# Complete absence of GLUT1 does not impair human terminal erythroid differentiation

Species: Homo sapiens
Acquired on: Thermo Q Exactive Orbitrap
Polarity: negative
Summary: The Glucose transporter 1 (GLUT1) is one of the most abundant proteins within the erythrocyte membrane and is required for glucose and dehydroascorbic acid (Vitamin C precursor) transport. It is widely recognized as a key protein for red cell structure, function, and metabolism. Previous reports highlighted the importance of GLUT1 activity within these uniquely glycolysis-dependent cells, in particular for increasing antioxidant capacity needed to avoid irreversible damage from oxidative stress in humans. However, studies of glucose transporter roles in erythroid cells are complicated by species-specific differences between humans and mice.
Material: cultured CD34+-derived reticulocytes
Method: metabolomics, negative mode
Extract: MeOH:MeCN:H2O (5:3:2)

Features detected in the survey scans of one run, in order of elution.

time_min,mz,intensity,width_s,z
0.07,198.931,1.6e3,8,-
0.07,387.097,1.5e3,7,-
0.07,261.025,1.2e3,5,-
0.07,134.972,8.9e3,5,-
0.07,186.929,1.4e3,3,-
0.07,109.028,1.3e3,6,-
0.07,83.049,1.3e3,7,-
0.07,90.008,1.2e3,3,-
0.08,91.028,1.7e3,9,-
0.08,140.985,1.6e3,4,-
0.08,132.055,1.4e3,8,-
0.08,146.996,1.1e3,4,-
0.09,227.165,1.8e3,6,-
0.09,135.049,1.2e3,9,-
0.10,152.977,3.6e3,8,-
0.10,231.021,1.6e3,26,-
0.11,727.107,1.3e3,4,-
0.12,138.018,7.8e3,12,-
0.12,150.008,1.7e3,6,-
0.12,641.127,1.6e3,8,-
0.12,789.144,1.2e3,6,-
0.13,84.989,1.8e4,3,-
0.13,150.888,1.2e4,2,-
0.13,132.922,5.2e3,5,-
0.13,99.007,2.1e3,3,-
0.13,149.060,1.9e3,8,-
0.13,212.849,1.8e3,27,-
0.13,187.013,1.5e3,4,-
0.13,125.059,1.3e3,5,-
0.13,210.917,1.3e3,5,-
0.13,178.978,1.2e3,6,-
0.13,71.049,1.1e3,5,-
0.13,153.091,1.1e3,4,-
0.13,159.938,1.8e3,26,-
0.13,228.030,1.7e3,23,-
0.13,271.861,1.3e3,7,-
0.13,184.889,1.2e3,4,-
0.14,668.142,1.3e3,6,-
0.14,194.882,1.2e3,4,-
0.15,206.949,1.4e3,8,-
0.15,328.901,1.4e3,4,-
0.15,115.002,1.3e3,8,-
0.17,116.070,1.5e3,2,-
0.17,150.055,1.4e3,8,-
0.18,208.097,1.3e3,7,-
0.19,186.063,1.2e3,7,-
0.19,300.953,1.7e3,3,-
0.19,118.941,1.4e3,9,-
0.20,352.945,1.4e3,12,-
0.20,248.895,1.2e3,6,-
0.21,118.925,5.7e3,4,-
0.21,151.050,1.5e3,6,-
0.24,123.055,1.7e3,27,-
0.24,144.065,1.5e3,25,-
0.24,91.028,1.6e3,7,-
0.24,87.044,1.6e3,17,-
0.24,116.070,1.5e3,8,-
0.24,140.034,1.5e3,8,-
0.24,162.964,1.4e3,16,-
0.24,256.902,1.4e3,6,-
0.25,108.020,1.6e3,15,-
0.25,387.097,1.3e3,6,-
0.25,90.932,1.2e3,11,-
0.26,118.925,7.0e3,3,-
0.27,597.099,2.5e3,7,-
0.27,176.887,1.9e3,5,-
0.27,147.027,1.8e3,11,-
0.27,684.173,1.5e3,24,-
0.27,189.030,1.5e3,10,-
0.27,138.986,1.4e3,15,-
0.27,92.020,1.2e3,4,-
0.27,164.034,1.2e3,12,-
0.28,184.949,1.9e3,10,-
0.28,176.883,1.6e3,3,-
0.28,231.175,1.3e3,5,-
0.28,805.104,1.3e3,15,-
0.29,96.968,1.8e4,20,-
0.29,162.967,9.0e3,26,-
0.29,137.890,6.7e3,16,-
0.29,152.977,5.6e3,6,-
0.29,171.065,2.5e3,8,-
0.29,210.917,1.9e3,7,-
0.29,209.849,1.8e3,6,-
0.29,163.039,1.8e3,16,-
0.29,168.972,1.6e3,17,-
0.29,207.944,1.5e3,9,-
0.29,211.133,1.4e3,5,-
0.29,582.141,1.3e3,8,-
0.29,121.043,1.3e3,10,-
0.29,125.096,1.2e3,3,-
0.30,84.989,2.9e4,18,-
0.30,116.971,1.0e4,22,-
0.30,134.972,7.4e3,9,-
0.30,84.027,3.8e3,11,-
0.30,99.007,3.0e3,10,-
0.30,224.032,2.0e3,10,-
0.30,187.133,1.7e3,14,-
0.30,144.110,1.7e3,9,-
0.30,158.081,1.7e3,3,-
0.30,208.848,1.4e3,7,-
0.30,100.963,1.4e3,15,-
0.30,110.034,1.4e3,4,-
0.30,114.055,1.3e3,7,-
0.30,266.862,1.3e3,13,-
0.30,132.055,1.3e3,9,-
0.30,196.894,1.2e3,10,-
0.30,362.891,1.4e3,9,-
0.30,315.893,1.2e3,5,-
0.30,179.902,1.2e3,3,-
0.30,324.914,1.2e3,3,-
0.31,668.141,1.6e3,4,-
0.31,142.948,1.4e3,6,-
0.31,179.859,1.2e3,5,-
0.31,69.008,1.1e3,6,-
0.32,656.160,2.2e3,18,-
0.32,126.055,1.2e3,6,-
0.33,118.950,1.5e3,16,-
0.34,507.121,4.0e3,22,-
0.34,817.157,2.2e3,5,-
0.34,241.062,1.5e3,15,-
0.34,176.883,1.3e3,8,-
0.34,114.987,1.2e3,3,-
0.35,163.002,1.4e3,5,-
0.35,803.197,1.4e3,9,-
0.36,118.925,5.3e3,3,-
0.36,135.044,4.1e3,29,-
0.36,78.917,4.0e3,19,-
0.36,99.007,1.7e3,5,-
0.36,220.936,1.5e3,3,-
0.36,126.018,1.2e3,5,-
0.36,237.916,1.2e3,8,-
0.36,818.159,1.6e3,14,-
0.36,173.956,1.5e3,14,-
0.36,200.888,1.4e3,6,-
0.36,198.865,1.3e3,13,-
0.36,152.970,1.2e3,5,-
0.37,118.931,2.5e3,9,-
0.37,140.984,1.9e3,4,-
0.37,159.978,1.7e3,25,-
0.37,113.059,1.7e3,16,-
0.37,149.060,1.6e3,9,-
0.37,96.987,1.5e3,3,-
0.37,141.054,1.3e3,8,-
0.37,152.034,1.2e3,3,-
0.38,138.909,8.0e3,4,-
0.38,122.023,6.1e3,17,-
0.38,178.933,1.8e3,8,-
0.38,176.887,1.6e3,8,-
0.38,87.044,1.5e3,7,-
0.38,300.953,1.5e3,9,-
0.38,153.091,1.4e3,8,-
0.38,129.003,1.4e3,6,-
0.39,75.007,1.5e4,16,-
0.39,150.888,8.7e3,5,-
0.39,185.117,5.1e3,4,-
0.39,100.002,4.0e3,13,-
0.39,112.002,2.3e3,6,-
0.39,154.927,2.0e3,15,-
0.39,83.049,1.9e3,14,-
0.39,151.888,1.9e3,5,-
0.39,144.073,1.6e3,10,-
0.39,188.010,1.4e3,6,-
0.39,109.028,1.2e3,7,-
0.39,298.046,1.2e3,12,-
0.39,143.034,1.2e3,6,-
0.39,206.949,1.2e3,4,-
0.40,135.893,2.0e4,20,-
0.40,158.977,1.2e4,16,-
0.40,188.971,6.4e3,19,-
0.40,99.924,5.6e3,8,-
0.40,106.039,4.1e3,6,-
0.40,152.885,3.5e3,6,-
0.40,803.105,2.5e3,10,-
0.40,134.023,1.7e3,19,-
0.40,272.901,1.6e3,7,-
0.40,144.922,1.6e3,18,-
0.40,180.957,1.5e3,7,-
0.40,134.959,1.3e3,6,-
0.41,134.972,7.1e3,7,-
0.41,140.985,1.6e3,4,-
0.41,130.058,1.3e3,12,-
0.41,107.024,1.3e3,4,-
0.41,157.049,1.2e3,7,-
0.41,509.119,1.2e3,5,-
0.41,149.023,1.2e3,7,-
0.42,129.974,3.9e3,18,-
0.42,127.050,1.6e3,10,-
0.42,145.049,2.2e3,8,-
0.42,186.063,1.4e3,9,-
0.43,114.933,1.5e4,6,-
0.43,132.922,4.1e3,6,-
0.43,640.128,2.9e3,5,-
0.43,445.085,2.4e3,8,-
0.43,118.941,1.6e3,4,-
0.43,290.924,1.3e3,6,-
0.43,583.138,1.2e3,5,-
0.44,138.909,6.7e3,5,-
0.44,324.914,1.6e3,6,-
0.44,152.938,1.5e3,7,-
0.45,118.925,4.6e3,5,-
0.46,134.972,6.4e3,3,-
0.46,655.159,3.2e3,21,-
0.46,157.011,2.2e3,27,-
0.46,198.965,1.7e3,12,-
0.46,271.861,1.3e3,6,-
0.47,803.196,1.6e3,3,-
0.47,99.044,1.5e3,20,-
0.47,297.243,1.1e3,3,-
0.48,146.960,3.6e3,19,-
0.48,90.008,2.2e3,7,-
0.48,204.903,1.4e3,9,-
0.49,364.026,5.8e4,2,-
0.49,159.101,3.7e3,17,-
0.49,163.022,1.5e3,4,-
0.50,308.915,3.4e4,2,-
0.50,629.986,2.5e4,2,-
0.50,216.853,2.3e4,2,-
0.50,685.096,2.0e4,2,-
0.50,641.131,1.8e4,2,-
0.50,158.977,1.1e4,6,-
0.50,358.018,1.1e4,2,-
0.50,174.955,7.7e3,16,-
0.50,386.859,6.8e3,3,-
0.50,314.078,6.4e3,31,-
0.50,622.990,6.1e3,2,-
0.50,217.853,5.7e3,2,-
0.50,137.023,4.5e3,13,-
0.50,169.086,4.1e3,5,-
0.50,269.212,4.1e3,9,-
0.50,376.905,2.8e3,4,-
0.51,110.023,5.5e4,3,1
0.51,159.526,3.7e4,4,-
0.51,284.041,2.7e4,3,1
0.51,601.008,2.0e4,2,-
0.51,682.039,1.9e4,2,-
0.51,438.082,1.7e4,4,-
0.51,326.060,1.5e4,2,-
0.51,592.019,1.5e4,2,-
0.51,324.918,1.3e4,3,-
0.51,302.907,1.2e4,4,-
0.51,311.049,1.1e4,2,-
0.51,444.069,1.1e4,2,-
0.51,528.973,8.2e3,4,-
0.51,827.058,7.9e3,3,-
0.51,376.099,7.8e3,3,-
0.51,388.037,5.2e3,3,-
0.51,390.115,5.0e3,3,-
0.51,362.084,4.8e3,2,-
0.51,190.014,3.6e3,11,-
0.52,552.893,5.2e4,3,1
0.52,360.970,4.9e4,3,-
0.52,346.866,4.0e4,3,-
0.52,172.060,3.5e4,4,-
0.52,482.961,3.2e4,5,-
0.52,660.058,3.2e4,2,-
0.52,488.044,2.4e4,4,1
0.52,594.004,2.0e4,5,-
0.52,626.930,2.0e4,4,-
0.52,136.963,1.9e4,5,-
0.52,266.900,1.9e4,3,-
0.52,570.037,1.6e4,3,-
0.52,688.046,1.3e4,3,-
0.52,793.929,1.2e4,3,-
0.52,396.994,1.1e4,5,-
0.52,514.037,9.7e3,4,-
0.52,296.498,8.0e3,4,-
0.52,528.037,4.5e3,2,-
0.52,555.026,4.2e3,3,-
0.52,424.010,4.0e3,2,-
0.52,199.133,4.0e3,11,-
0.52,322.003,3.7e3,2,-
0.52,447.136,3.4e3,2,-
0.52,154.050,2.6e3,3,-
0.52,155.045,2.6e3,2,-
0.52,284.910,5.0e4,3,1
0.52,620.019,2.9e4,5,-
0.52,78.956,2.3e4,2,-
0.52,380.015,2.0e4,4,-
0.52,148.963,2.0e4,5,-
0.52,206.967,1.7e4,3,-
0.52,113.023,1.6e4,5,-
0.52,432.934,1.6e4,3,-
0.52,540.976,1.5e4,3,-
0.52,175.024,1.5e4,3,-
0.52,128.526,1.3e4,4,-
0.52,184.954,1.2e4,3,-
0.52,472.926,1.1e4,3,-
0.52,289.009,7.1e3,3,-
0.52,137.531,4.9e3,2,-
0.52,332.927,3.7e3,2,-
0.52,568.008,3.2e3,2,-
0.53,226.996,2.7e4,5,-
0.53,561.907,1.9e4,3,-
0.53,368.999,1.7e4,5,-
0.53,387.035,1.7e4,3,-
0.53,384.900,1.6e4,3,-
0.53,292.945,8.8e3,2,-
0.53,196.884,7.9e3,2,-
0.53,219.011,7.3e3,3,-
0.53,440.011,7.1e3,2,-
0.53,100.932,7.0e3,2,-
0.53,248.934,7.0e3,3,-
0.53,418.954,5.2e3,3,-
0.53,315.075,4.8e3,3,-
0.53,86.023,4.3e3,4,-
0.53,200.993,3.6e3,3,-
0.54,338.066,3.8e4,4,-
0.54,402.045,3.1e4,3,-
0.54,872.033,2.4e4,2,1
0.54,237.091,2.2e4,3,-
0.54,628.056,2.1e4,3,1
0.54,436.954,1.9e4,2,-
0.54,877.103,1.7e4,3,1
0.54,372.984,1.6e4,2,-
0.54,268.916,1.5e4,2,-
0.54,845.984,1.2e4,3,-
0.54,831.006,9.7e3,2,-
0.54,573.963,9.4e3,3,-
0.54,358.947,8.3e3,2,-
0.54,678.984,7.7e3,3,-
0.54,744.074,7.0e3,2,-
0.54,587.978,6.8e3,2,-
0.54,673.970,6.7e3,2,-
0.54,713.963,6.6e3,2,-
0.54,512.898,6.5e3,2,-
0.54,894.015,5.6e3,2,-
0.54,475.060,5.0e3,2,-
0.54,263.475,5.0e3,3,-
0.54,461.010,4.3e3,2,-
0.54,273.001,4.2e3,2,-
0.54,194.926,4.3e4,3,-
0.54,691.981,3.2e4,2,-
0.54,370.978,3.2e4,3,-
0.54,229.046,1.8e4,4,-
0.54,580.091,1.6e4,2,-
0.54,176.925,1.4e4,2,-
0.54,554.992,1.3e4,2,-
0.54,615.013,1.2e4,3,-
0.54,766.018,1.2e4,3,-
0.54,583.016,1.1e4,2,-
0.54,546.963,9.4e3,2,-
0.54,80.915,6.9e3,6,-
0.54,281.448,6.9e3,2,-
0.54,621.022,6.2e3,2,-
0.54,638.127,5.8e3,2,-
0.54,122.031,5.4e3,10,-
0.55,434.950,5.0e4,3,-
0.55,445.015,3.1e4,3,-
0.55,247.057,2.4e4,4,-
0.55,210.028,2.2e4,4,-
0.55,377.012,2.1e4,3,-
0.55,490.059,1.9e4,3,-
0.55,344.917,1.8e4,5,-
0.55,599.018,1.4e4,2,-
0.55,359.004,1.4e4,4,-
0.55,494.047,1.0e4,3,-
0.56,88.039,4.4e4,1,-
0.56,384.911,4.4e4,3,-
0.56,236.023,2.9e4,4,-
0.56,168.980,2.5e4,3,-
0.56,182.996,2.2e4,4,-
0.56,192.893,1.9e4,3,-
0.56,158.024,1.9e4,3,-
0.56,352.968,1.5e4,3,-
0.56,536.068,1.5e4,3,-
0.56,326.979,1.5e4,4,-
0.56,415.005,1.2e4,2,-
0.56,387.000,1.0e4,3,-
0.56,336.973,9.9e3,2,-
0.56,494.971,8.9e3,2,-
0.56,399.009,6.5e3,2,-
0.56,112.010,5.7e4,1,-
0.56,436.966,3.7e4,3,-
0.56,318.094,3.3e4,4,-
0.56,243.062,2.1e4,4,-
0.56,262.041,1.9e4,3,-
0.56,709.117,1.7e4,3,-
0.56,588.075,1.5e4,3,-
0.56,408.108,1.4e4,4,-
0.56,284.969,1.1e4,3,-
0.56,152.985,1.0e4,4,-
0.56,72.007,7.8e3,3,-
0.57,98.954,4.5e4,4,-
0.57,354.983,4.2e4,3,-
0.57,399.046,4.1e4,4,-
0.57,519.051,2.4e4,3,-
0.57,458.947,2.2e4,3,-
0.57,309.506,2.1e4,4,-
0.57,122.984,1.9e4,5,-
0.57,840.044,1.7e4,2,-
0.57,130.049,1.3e4,2,-
0.57,197.807,1.2e4,2,-
0.57,79.956,6.6e3,3,-
0.57,282.962,4.0e4,2,-
0.57,429.020,2.5e4,3,-
0.57,431.036,2.4e4,3,-
0.57,308.978,2.3e4,5,-
0.57,268.973,2.2e4,2,-
0.57,556.925,9.9e3,2,-
0.58,387.117,4.5e4,2,-
